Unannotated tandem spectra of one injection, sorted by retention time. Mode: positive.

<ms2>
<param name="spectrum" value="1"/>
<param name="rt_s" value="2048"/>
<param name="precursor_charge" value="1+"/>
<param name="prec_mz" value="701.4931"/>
<mz_array>334.2382 348.3580 419.3181 457.2581 475.3106 496.7377 532.4351 544.3984 546.3787 558.4968 564.0073 564.8432 575.4577 591.5012 592.5201 599.1298 632.8023 639.6626 655.6636 656.4951 657.4567 658.5497 659.2716 665.3929 666.5444 667.4971 683.5729 684.6247</mz_array>
<intensity_array>7 15 7 9 10 8 14 7 7 10 8 13 7 25 10 7 25 9 9 13 37 20 9 49 7 9 100 16</intensity_array>
</ms2>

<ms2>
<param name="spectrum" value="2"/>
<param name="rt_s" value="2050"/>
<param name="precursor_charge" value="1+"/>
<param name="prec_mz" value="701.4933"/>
<mz_array>378.1973 430.9861 439.1179 445.2869 457.2955 474.2883 475.4185 501.3895 543.5463 563.8747 564.6562 574.4874 591.3619 617.8361 632.4278 633.8935 639.5484 655.1527 655.6735 656.4595 657.4562 658.3974 659.4626 665.5181 666.3723 682.7861 683.5289 684.6390</mz_array>
<intensity_array>10 11 13 12 10 15 22 16 14 12 11 33 27 10 27 22 13 12 11 14 61 20 22 54 42 21 100 37</intensity_array>
</ms2>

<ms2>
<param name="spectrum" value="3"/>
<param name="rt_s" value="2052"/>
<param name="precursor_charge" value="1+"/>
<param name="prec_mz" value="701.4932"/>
<mz_array>419.1660 457.5301 475.2563 493.5284 496.9319 498.1396 506.6012 518.3503 541.5026 544.4394 560.6039 564.7638 573.2266 574.4318 591.3784 592.4218 633.0715 633.7158 640.6661 655.7068 656.5743 657.4310 658.4519 665.4026 666.5162 681.5934 683.4646 684.4812</mz_array>
<intensity_array>13 32 13 13 15 9 8 11 9 8 8 9 11 17 26 11 8 9 12 8 21 49 21 58 14 9 100 25</intensity_array>
</ms2>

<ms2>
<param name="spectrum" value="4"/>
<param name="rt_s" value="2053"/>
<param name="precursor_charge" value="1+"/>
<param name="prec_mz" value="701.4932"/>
<mz_array>419.2832 431.1560 439.1905 457.4188 474.3160 475.2279 518.3619 541.2427 547.2252 558.3189 559.5167 564.9380 573.5892 574.3903 591.2943 592.5261 632.7390 639.6807 641.7407 654.6236 655.4190 656.5559 657.3914 658.5687 665.4811 666.4424 683.5390 684.3530</mz_array>
<intensity_array>11 8 8 25 8 15 9 7 7 7 7 8 21 10 27 8 13 6 7 10 11 11 59 15 65 23 100 11</intensity_array>
</ms2>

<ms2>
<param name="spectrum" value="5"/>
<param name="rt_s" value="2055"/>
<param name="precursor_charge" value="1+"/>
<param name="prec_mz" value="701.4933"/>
<mz_array>365.4101 431.3593 457.3656 475.3141 493.3638 495.8016 497.0684 507.0642 519.4074 546.4615 573.4544 574.5278 591.4432 592.5513 600.5171 631.6834 632.9221 639.4375 640.2485 641.6021 654.6536 655.9330 657.3993 658.6332 665.4078 666.3917 683.4976 684.5115</mz_array>
<intensity_array>6 11 18 7 7 6 7 7 6 6 5 13 19 7 6 6 13 10 12 7 9 9 46 15 40 22 100 9</intensity_array>
</ms2>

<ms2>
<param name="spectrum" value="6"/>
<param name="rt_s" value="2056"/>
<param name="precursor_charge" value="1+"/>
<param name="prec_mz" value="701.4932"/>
<mz_array>401.0280 457.3110 458.4792 474.2963 518.2379 532.6133 544.3693 565.3672 574.3184 574.9127 575.4835 591.4207 592.4694 595.6981 602.4278 632.8354 639.4991 640.3962 641.4252 655.5087 656.3478 657.5150 658.5240 659.3103 665.4368 666.5363 683.4376 684.4562</mz_array>
<intensity_array>10 31 10 13 11 13 8 9 10 13 11 17 13 9 8 8 14 15 15 11 9 60 25 9 50 23 100 20</intensity_array>
</ms2>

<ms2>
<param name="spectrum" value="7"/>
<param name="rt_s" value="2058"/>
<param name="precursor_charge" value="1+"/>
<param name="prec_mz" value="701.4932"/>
<mz_array>433.4048 445.2913 447.3846 457.3116 459.1830 474.3802 532.2854 563.7429 564.7482 574.4323 585.4332 591.3682 592.2821 600.3033 617.3004 631.7457 632.7625 639.4935 655.3953 656.7195 657.5127 658.5920 659.5162 665.4804 666.5807 667.5408 683.5068 684.5687</mz_array>
<intensity_array>12 11 8 28 8 10 8 15 20 17 8 26 12 8 11 13 14 14 18 17 72 29 22 65 31 10 100 20</intensity_array>
</ms2>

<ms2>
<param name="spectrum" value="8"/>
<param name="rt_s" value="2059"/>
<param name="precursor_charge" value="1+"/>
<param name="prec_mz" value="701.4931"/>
<mz_array>433.2782 447.5026 457.2384 474.3692 475.1880 518.2852 532.3206 559.4282 564.8604 566.1491 573.4416 574.4227 575.5244 591.4069 592.5334 617.3129 632.6938 639.4304 640.4807 656.6855 657.4435 658.5901 659.6365 665.5138 666.5382 667.5787 683.3273 684.5545</mz_array>
<intensity_array>10 13 20 9 14 8 12 11 9 16 16 13 10 45 8 11 29 14 14 13 77 26 11 53 24 8 100 20</intensity_array>
</ms2>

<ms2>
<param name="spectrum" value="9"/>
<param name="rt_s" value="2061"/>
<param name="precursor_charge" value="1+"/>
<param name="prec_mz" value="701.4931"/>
<mz_array>318.3672 419.3734 431.3676 439.2823 472.3047 475.2636 495.0881 532.6192 541.5208 564.5867 574.5449 575.5898 591.4719 592.4160 617.4237 632.8989 633.4718 640.6136 641.5599 642.3708 655.0161 655.7954 657.4752 658.5668 665.4718 666.5349 683.4033 701.4964</mz_array>
<intensity_array>5 4 14 4 5 5 4 6 6 12 14 5 17 7 4 10 7 6 12 4 13 7 36 15 46 17 54 100</intensity_array>
</ms2>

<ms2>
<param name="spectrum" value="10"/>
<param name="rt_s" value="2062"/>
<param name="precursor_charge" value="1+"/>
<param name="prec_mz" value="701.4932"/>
<mz_array>365.3788 401.4276 431.3326 457.2198 458.4267 474.7036 475.5089 496.9161 558.5555 573.9007 591.3677 592.4554 602.3989 632.7873 633.8863 639.5557 654.7655 655.8004 656.6437 657.4864 658.5008 659.4216 665.3932 666.5688 667.4932 683.4259 684.0193 684.6151</mz_array>
<intensity_array>9 8 10 8 11 10 12 7 10 11 28 20 9 18 18 14 9 7 20 52 29 13 53 14 8 100 18 15</intensity_array>
</ms2>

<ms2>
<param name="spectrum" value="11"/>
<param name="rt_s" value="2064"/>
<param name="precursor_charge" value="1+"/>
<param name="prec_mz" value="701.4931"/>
<mz_array>289.3625 365.4017 376.2504 431.3525 457.3727 474.4514 497.1186 532.3887 558.3907 559.5469 564.6116 574.4811 575.9625 591.4129 631.9287 632.9303 633.7197 639.4887 646.1850 655.0901 656.5193 657.4348 658.6234 665.5663 666.5544 683.4269 684.6201 685.3661</mz_array>
<intensity_array>8 7 8 6 7 11 11 12 8 7 16 15 7 20 14 34 10 9 7 18 8 53 22 43 19 100 20 12</intensity_array>
</ms2>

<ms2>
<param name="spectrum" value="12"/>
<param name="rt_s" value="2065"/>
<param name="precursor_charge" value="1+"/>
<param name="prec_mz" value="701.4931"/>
<mz_array>334.4099 419.3210 431.3725 457.2982 458.0366 474.3864 475.4517 497.0587 507.0044 541.4291 546.4512 564.9442 573.4677 574.5132 575.4415 591.4949 592.4127 618.4205 632.8829 640.6251 656.4845 657.4438 658.3583 659.2488 665.5281 666.4802 683.4638 684.5125</mz_array>
<intensity_array>11 7 11 12 8 12 11 11 9 8 10 16 17 10 7 21 8 9 9 11 12 49 15 14 44 21 100 9</intensity_array>
</ms2>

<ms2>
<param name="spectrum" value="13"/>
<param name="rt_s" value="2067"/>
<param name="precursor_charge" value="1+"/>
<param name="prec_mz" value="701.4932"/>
<mz_array>419.3388 439.3462 457.1701 458.2769 489.2581 493.2691 541.4534 546.5594 564.5683 565.9291 573.5620 574.3844 591.1936 591.7079 617.2545 632.8461 639.4302 640.6069 654.9029 656.9794 657.5822 658.5648 659.6360 665.4248 666.4664 681.4996 683.3785 684.5913</mz_array>
<intensity_array>7 7 15 11 8 8 13 9 11 9 10 13 8 9 9 43 25 8 12 8 47 21 8 49 25 8 100 24</intensity_array>
</ms2>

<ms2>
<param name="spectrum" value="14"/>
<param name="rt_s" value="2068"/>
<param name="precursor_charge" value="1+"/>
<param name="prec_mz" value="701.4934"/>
<mz_array>365.3206 434.1654 457.2421 458.4824 475.3753 497.0988 557.4408 558.2690 564.9845 565.7053 573.4319 574.3356 591.5465 592.5406 602.1940 632.5512 639.5264 642.3269 654.7345 655.5241 656.5066 657.5603 658.4600 664.8161 665.4855 666.4545 683.5284 684.3818</mz_array>
<intensity_array>17 11 38 15 15 9 15 16 19 13 17 20 48 16 17 15 23 12 16 27 15 79 21 15 91 31 100 36</intensity_array>
</ms2>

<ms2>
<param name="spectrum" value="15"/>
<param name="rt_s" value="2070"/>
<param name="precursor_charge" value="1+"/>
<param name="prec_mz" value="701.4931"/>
<mz_array>306.2166 401.3705 457.3888 474.4135 496.8757 501.4590 516.6805 532.2769 540.7003 558.5056 564.6489 574.4515 575.3981 591.5359 592.6525 632.9148 633.6503 639.4117 655.4850 656.3610 657.5331 658.3572 659.5260 665.2806 665.8171 666.4020 683.4709 684.4723</mz_array>
<intensity_array>13 10 14 10 17 11 14 14 12 16 20 16 19 13 15 39 9 15 18 12 40 22 17 37 11 16 100 22</intensity_array>
</ms2>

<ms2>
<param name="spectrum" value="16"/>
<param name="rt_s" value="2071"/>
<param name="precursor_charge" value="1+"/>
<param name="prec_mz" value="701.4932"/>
<mz_array>419.2221 431.0602 440.3156 457.3072 475.4007 497.1826 507.1103 532.3040 540.6455 564.7533 565.5374 573.4277 574.2914 574.8865 591.4312 592.5984 617.4715 632.8699 633.7249 641.4719 655.8860 656.4071 657.4614 658.6631 659.4965 665.5662 666.4272 683.5317</mz_array>
<intensity_array>7 11 7 23 16 10 7 14 9 21 15 13 22 7 18 7 14 21 9 8 10 13 47 9 11 34 26 100</intensity_array>
</ms2>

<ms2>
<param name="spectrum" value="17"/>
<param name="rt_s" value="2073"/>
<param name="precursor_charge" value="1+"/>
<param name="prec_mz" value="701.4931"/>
<mz_array>419.1245 420.2678 439.4931 457.3922 458.4309 474.2708 475.3272 502.3815 506.9553 556.5969 564.8347 574.4189 575.2844 591.5349 617.4679 631.6841 632.5035 633.1440 640.5568 655.9296 656.8199 657.4155 658.5158 659.3972 665.2896 666.4294 683.5234 684.5113</mz_array>
<intensity_array>9 7 6 16 7 9 20 6 9 7 16 9 9 20 8 17 11 10 7 7 11 38 26 9 37 32 100 28</intensity_array>
</ms2>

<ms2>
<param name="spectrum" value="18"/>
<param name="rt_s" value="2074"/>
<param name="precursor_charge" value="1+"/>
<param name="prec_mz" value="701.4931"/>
<mz_array>371.1723 458.4326 475.3006 497.1617 506.6599 532.7327 540.3790 541.2921 557.5265 564.8607 573.5560 574.5120 591.5232 604.2391 616.8381 617.4240 631.4321 633.8665 639.5541 640.5356 657.4131 658.4767 665.5002 666.4054 682.5612 683.4011 684.3149 684.8758</mz_array>
<intensity_array>6 6 12 10 6 6 6 7 7 18 7 24 23 7 11 8 7 6 7 6 44 18 58 24 7 100 14 6</intensity_array>
</ms2>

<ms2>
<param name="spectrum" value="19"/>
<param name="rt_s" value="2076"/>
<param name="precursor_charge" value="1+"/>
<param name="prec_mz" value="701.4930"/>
<mz_array>334.1498 348.2765 420.1726 457.4821 506.8367 518.4291 541.4593 546.4010 558.5177 564.7690 565.5980 573.6513 591.3997 592.4429 633.1022 634.0849 640.4813 641.5551 654.9700 656.4418 657.4744 658.4594 659.5250 665.4501 666.4464 683.4612 684.4787 699.5336</mz_array>
<intensity_array>9 10 12 14 13 13 12 9 9 25 13 16 35 10 10 11 14 10 39 11 55 14 13 68 23 100 32 13</intensity_array>
</ms2>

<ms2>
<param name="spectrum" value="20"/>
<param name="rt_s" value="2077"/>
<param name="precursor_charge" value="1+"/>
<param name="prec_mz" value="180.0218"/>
<mz_array>120.9743 123.0225 137.0667 138.0497 138.9858 140.0211</mz_array>
<intensity_array>22 8 2 94 100 7</intensity_array>
</ms2>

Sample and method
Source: Thalassiosira pseudonana
Mass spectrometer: Thermo Scientific LTQ FT Ultra
Preparation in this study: Extracts reconstituted in 90:10 water:acetonitrile; reverse-phase Synergi Fusion-RP column; LTQ FT Ultra, ESI positive, m/z 100-1000.
Study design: The study characterizes dissolved organic matter produced by the diatom Thalassiosira pseudonana using untargeted metabolomics. It profiles both intracellular (endo) and extracellular (exo) metabolites.
Sample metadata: method: reverse phase LC, LTQ FT Ultra, ESI positive; extract: 90:10 water:acetonitrile
Title: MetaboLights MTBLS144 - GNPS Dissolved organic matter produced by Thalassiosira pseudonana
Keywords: Thalassiosira pseudonana
Repository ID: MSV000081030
